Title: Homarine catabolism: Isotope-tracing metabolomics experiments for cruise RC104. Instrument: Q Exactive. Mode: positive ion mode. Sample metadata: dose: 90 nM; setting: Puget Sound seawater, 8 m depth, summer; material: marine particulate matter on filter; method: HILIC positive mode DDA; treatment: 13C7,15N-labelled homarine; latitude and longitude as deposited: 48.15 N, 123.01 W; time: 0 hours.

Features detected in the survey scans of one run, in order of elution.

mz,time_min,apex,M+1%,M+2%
105.0742,19.76,1.0e4,-,-
384.4023,19.76,9.8e3,-,-
290.2684,19.76,8.0e3,-,-
194.0844,19.78,4.7e4,-,-
104.0494,19.78,1.1e4,-,-
237.0006,19.78,1.1e4,-,-
151.1309,19.78,9.6e3,-,-
226.0340,19.78,7.7e3,-,-
162.1275,19.78,7.5e3,-,-
254.9985,19.81,1.1e4,-,-
193.1334,19.81,8.9e3,-,-
142.0479,19.83,1.9e4,-,-
88.1125,19.83,1.1e4,-,-
184.0317,19.83,1.0e4,-,-
470.9377,19.83,8.9e3,-,-
219.9707,19.83,8.3e3,-,-
354.9773,19.86,1.2e4,-,-
163.0293,19.86,8.2e3,-,-
123.3942,19.88,1.5e4,-,-
161.1072,19.88,9.9e3,-,-
169.0469,19.88,8.5e3,-,-
172.1159,19.88,8.2e3,-,-
315.9984,19.90,1.1e4,-,-
254.9653,19.90,8.9e3,-,-
223.0501,19.90,7.7e3,-,-
122.9692,19.93,7.2e3,-,-
126.0204,19.95,1.0e4,-,-
73.0778,19.95,7.1e3,-,-
156.0766,19.97,1.2e4,-,-
256.2631,19.97,1.1e4,-,-
343.2951,19.97,9.9e3,-,-
344.9550,19.97,9.5e3,-,-
153.0505,19.97,8.8e3,-,-
185.0574,19.97,8.5e3,-,-
109.0763,20.00,9.1e3,-,-
394.0061,20.00,8.9e3,-,-
234.1334,20.00,7.5e3,-,-
178.0139,20.02,1.1e4,-,-
96.0448,20.02,1.0e4,-,-
226.1587,20.02,9.1e3,-,-
229.1989,20.02,7.5e3,-,-
214.9020,20.02,7.4e3,-,-
159.0303,20.04,1.7e4,-,-
128.9535,20.04,1.2e4,-,-
74.0328,20.04,1.0e4,-,-
268.9769,20.04,8.8e3,-,-
153.0327,20.04,8.6e3,-,-
123.3942,20.07,1.6e4,-,-
203.0064,20.07,1.1e4,-,-
280.0017,20.07,9.9e3,-,-
558.9172,20.07,8.9e3,-,-
642.8866,20.07,8.6e3,-,-
249.9805,20.07,7.9e3,-,-
103.0869,20.07,7.2e3,-,-
257.9862,20.09,8.3e3,-,-
162.1276,20.09,7.4e3,-,-
248.9836,20.09,7.1e3,-,-
142.0477,20.11,2.0e4,-,-
165.0508,20.11,1.1e4,-,-
358.2007,20.11,1.0e4,-,-
384.4022,20.11,9.4e3,-,-
480.9393,20.11,8.5e3,-,-
117.1024,20.11,8.1e3,-,-
123.0660,20.14,1.2e4,-,-
525.8929,20.14,9.9e3,-,-
181.9942,20.14,9.0e3,-,-
222.9524,20.14,8.4e3,-,-
180.9974,20.14,8.4e3,-,-
183.0806,20.16,8.8e3,-,-
101.0349,20.16,8.3e3,-,-
223.0500,20.16,7.9e3,-,-
433.9329,20.16,7.0e3,-,-
88.1125,20.18,1.4e4,-,-
187.1262,20.18,1.1e4,-,-
197.9947,20.18,8.2e3,-,-
150.0266,20.18,7.3e3,-,-
242.9955,20.18,7.3e3,-,-
269.9737,20.21,9.2e3,-,-
109.0763,20.21,9.1e3,-,-
233.1223,20.21,7.0e3,-,-
225.9839,20.23,1.3e4,-,-
140.0167,20.23,7.3e3,-,-
75.0941,20.25,9.4e3,-,-
123.0552,20.25,9.1e3,-,-
286.9852,20.25,8.8e3,-,-
524.8962,20.25,8.8e3,-,-
181.1626,20.25,8.6e3,-,-
197.0168,20.28,1.4e4,-,-
396.0926,20.28,1.3e4,-,-
331.0104,20.28,1.2e4,-,-
260.9971,20.28,1.0e4,-,-
103.5509,20.28,9.2e3,-,-
241.0224,20.28,7.0e3,-,-
229.0720,20.30,8.8e3,-,-
603.8935,20.30,8.1e3,-,-
558.9174,20.30,7.5e3,-,-
167.0126,20.33,1.1e4,-,-
117.0661,20.33,7.7e3,-,-
103.0869,20.33,7.2e3,-,-
73.5323,20.35,4.8e4,-,-
253.9520,20.35,8.4e3,-,-
224.9872,20.37,8.7e3,-,-
186.1851,20.39,1.2e4,-,-
392.2871,20.39,1.1e4,-,-
88.0890,20.39,8.8e3,-,-
359.1381,20.39,8.3e3,-,-
204.9940,20.39,7.0e3,-,-
525.8928,20.39,6.9e3,-,-
319.1138,20.42,1.5e4,-,-
219.9706,20.42,8.3e3,-,-
153.0328,20.42,7.5e3,-,-
199.1691,20.42,7.1e3,-,-
150.0266,20.44,9.4e3,-,-
178.1225,20.44,7.6e3,-,-
192.9538,20.44,7.2e3,-,-
198.0091,20.47,3.6e4,-,-
142.0479,20.47,2.1e4,-,-
240.9854,20.47,1.6e4,-,-
115.0602,20.47,1.5e4,-,-
642.8870,20.47,7.8e3,-,-
663.8606,20.49,9.2e3,-,-
169.0469,20.49,7.3e3,-,-
162.1275,20.51,1.1e4,-,-
214.9020,20.51,8.1e3,-,-
140.0167,20.54,7.2e3,-,-
324.2164,20.54,7.0e3,-,-
89.0602,20.56,1.2e4,-,-
118.1227,20.56,9.8e3,-,-
268.9770,20.56,8.1e3,-,-
62.9824,20.56,7.5e3,-,-
313.1429,20.58,1.4e4,-,-
346.9495,20.58,1.4e4,-,-
498.9143,20.58,1.1e4,-,-
125.0469,20.58,1.1e4,-,-
117.1023,20.58,1.0e4,-,-
88.0884,20.58,8.0e3,-,-
232.1136,20.58,7.0e3,-,-
123.0149,20.60,1.1e4,-,-
269.9736,20.60,1.0e4,-,-
525.8926,20.60,9.7e3,-,-
181.1625,20.60,7.1e3,-,-
168.0501,20.63,1.7e4,-,-
123.3942,20.63,1.6e4,-,-
126.0203,20.65,9.5e3,-,-
164.6117,20.65,9.0e3,-,-
315.9991,20.65,8.5e3,-,-
252.1437,20.65,7.6e3,-,-
142.0478,20.68,1.8e4,-,-
147.0916,20.68,9.6e3,-,-
354.9773,20.70,1.2e4,-,-
143.1542,20.70,9.5e3,-,-
156.9825,20.72,2.4e4,-,-
500.9476,20.72,1.4e4,-,-
123.3941,20.74,1.6e4,-,-
206.9338,20.74,9.7e3,-,-
316.9950,20.74,7.4e3,-,-
117.0660,20.74,7.0e3,-,-
309.9533,20.77,1.4e4,-,-
499.9508,20.77,1.1e4,-,-
161.1072,20.77,1.0e4,-,-
141.0064,20.77,8.7e3,-,-
222.9523,20.77,8.4e3,-,-
226.1586,20.77,7.9e3,-,-
180.9974,20.77,7.1e3,-,-
197.9945,20.77,7.1e3,-,-
101.1077,20.79,9.0e3,-,-
234.1850,20.79,8.4e3,-,-
241.0223,20.79,8.0e3,-,-
163.0752,20.79,7.8e3,-,-
226.0239,20.79,7.8e3,-,-
255.9621,20.79,7.4e3,-,-
138.9687,20.82,1.4e4,-,-
217.0886,20.86,2.7e4,-,-
315.0033,20.86,1.0e4,-,-
558.9171,20.86,9.5e3,-,-
525.8930,20.86,9.3e3,-,-
274.9977,20.86,8.4e3,-,-
436.3416,20.88,9.9e3,-,-
81.5211,20.88,9.4e3,-,-
201.0011,20.88,8.2e3,-,-
359.1379,20.88,7.7e3,-,-
498.9144,20.88,7.6e3,-,-
254.9654,20.88,7.3e3,-,-
244.1904,20.88,7.0e3,-,-
202.9969,20.91,9.4e3,-,-
199.1885,20.91,7.6e3,-,-
132.1494,20.91,7.5e3,-,-
219.9707,20.91,7.3e3,-,-
434.9293,20.93,9.0e3,-,-
512.8945,20.93,7.2e3,-,-
319.1140,20.96,1.2e4,-,-
504.9124,20.96,7.4e3,-,-
112.0508,20.96,7.2e3,-,-
178.1225,20.98,9.1e3,-,-
127.0172,20.98,7.6e3,-,-
153.0328,20.98,7.3e3,-,-
105.0430,21.00,1.2e4,-,-
242.9955,21.00,7.0e3,-,-
117.1023,21.00,7.0e3,-,-
198.0092,21.02,3.3e4,-,-
